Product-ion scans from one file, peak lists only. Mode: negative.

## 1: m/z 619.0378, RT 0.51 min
87.009	30
111.009	139
191.020	362
202.079	75
218.989	22
322.999	39
408.999	26
427.010	999
428.014	28

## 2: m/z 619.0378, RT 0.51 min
87.009	30
111.009	151
191.020	347
202.079	80
322.999	37
427.011	999
428.014	34

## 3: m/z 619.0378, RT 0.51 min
111.009	145
191.020	317
202.079	83
427.010	999

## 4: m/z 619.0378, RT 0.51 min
111.009	149
191.020	326
202.079	103
427.010	999

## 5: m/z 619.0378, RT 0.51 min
191.020	347
427.011	999

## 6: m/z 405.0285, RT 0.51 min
61.988	141
111.009	347
191.020	999
405.029	275

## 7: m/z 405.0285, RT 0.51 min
61.988	233
111.009	337
191.020	999
405.029	272

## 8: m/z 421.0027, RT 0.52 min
85.030	285
87.009	475
111.009	978
191.020	999

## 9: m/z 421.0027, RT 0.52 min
85.029	270
87.009	455
111.009	909
191.020	999

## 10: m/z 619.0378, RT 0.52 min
87.009	524
111.009	999
191.020	503
427.010	936

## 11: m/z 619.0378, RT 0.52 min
111.009	878
427.010	999

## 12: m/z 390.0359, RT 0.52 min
111.009	414
202.079	78
216.019	136
390.036	999

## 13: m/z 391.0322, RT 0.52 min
111.009	310
191.020	20
202.079	107
217.016	153
391.033	999

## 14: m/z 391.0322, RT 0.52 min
111.009	300
191.020	22
202.079	54
217.016	141
391.033	999

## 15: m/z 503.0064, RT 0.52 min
191.020	879
202.079	433
405.026	999

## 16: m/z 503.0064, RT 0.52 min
191.020	913
202.079	616
405.026	999

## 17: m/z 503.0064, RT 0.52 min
191.020	816
202.079	611
405.025	999

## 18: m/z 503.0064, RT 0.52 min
191.019	999
405.025	929

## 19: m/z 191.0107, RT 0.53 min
111.009	999

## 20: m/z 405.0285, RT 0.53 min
111.009	61
173.009	44
191.020	999
192.023	70
405.029	92

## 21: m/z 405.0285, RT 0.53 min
61.988	422
85.030	265
87.009	471
111.009	979
191.020	999

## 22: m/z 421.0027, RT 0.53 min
111.009	286
191.020	999
202.079	114

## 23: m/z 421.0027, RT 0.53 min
111.009	296
191.020	999

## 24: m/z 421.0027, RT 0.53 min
111.009	284
191.020	999

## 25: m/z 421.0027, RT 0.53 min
111.009	275
191.020	999

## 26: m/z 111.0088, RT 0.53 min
67.019	213
111.009	999

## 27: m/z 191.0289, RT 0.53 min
87.009	92
111.009	999

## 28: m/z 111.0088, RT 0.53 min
67.019	367
111.009	999

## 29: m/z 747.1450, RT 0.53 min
191.020	831
405.027	999

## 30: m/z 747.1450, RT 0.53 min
191.020	759
405.026	999

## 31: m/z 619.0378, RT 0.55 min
87.009	27
111.009	143
191.020	341
202.079	103
218.989	28
322.999	39
408.998	29
427.010	999
428.015	20

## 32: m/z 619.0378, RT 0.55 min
111.009	118
191.020	292
202.079	95
218.989	24
322.998	32
408.998	31
427.010	999

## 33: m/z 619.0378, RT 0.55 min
87.009	32
111.009	140
191.020	323
202.079	81
218.989	28
322.999	33
427.011	999

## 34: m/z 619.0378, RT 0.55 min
111.009	139
191.020	328
202.079	72
427.011	999

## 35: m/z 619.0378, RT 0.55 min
111.009	163
191.020	358
202.079	123
427.011	999

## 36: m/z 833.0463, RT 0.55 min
202.079	103
344.981	246
448.992	999
641.019	333

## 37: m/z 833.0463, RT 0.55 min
344.981	258
448.992	999
641.018	343

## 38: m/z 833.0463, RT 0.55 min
344.981	247
448.992	999
641.018	323

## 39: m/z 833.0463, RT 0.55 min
344.981	238
448.992	999
641.019	338

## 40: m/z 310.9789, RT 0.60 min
87.009	76
111.009	335
191.020	999
202.079	91

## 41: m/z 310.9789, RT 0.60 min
111.009	354
191.020	999
202.079	104

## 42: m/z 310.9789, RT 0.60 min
111.009	318
191.020	999
202.079	99

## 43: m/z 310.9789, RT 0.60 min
85.030	279
87.009	472
111.009	988
191.020	999
202.079	291

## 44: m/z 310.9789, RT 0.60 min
85.029	320
87.009	498
111.009	983
191.020	999

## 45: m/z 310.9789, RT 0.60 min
85.029	262
87.009	464
111.009	958
191.020	999

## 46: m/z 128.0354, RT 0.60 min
85.030	77
128.036	999

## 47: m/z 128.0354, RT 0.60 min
85.029	71
128.035	999

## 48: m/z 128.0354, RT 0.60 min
85.030	218
128.036	999

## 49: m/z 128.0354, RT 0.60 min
85.030	55
128.036	999

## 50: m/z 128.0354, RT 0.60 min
85.030	62
128.036	999

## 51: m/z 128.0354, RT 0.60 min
85.030	65
128.035	999
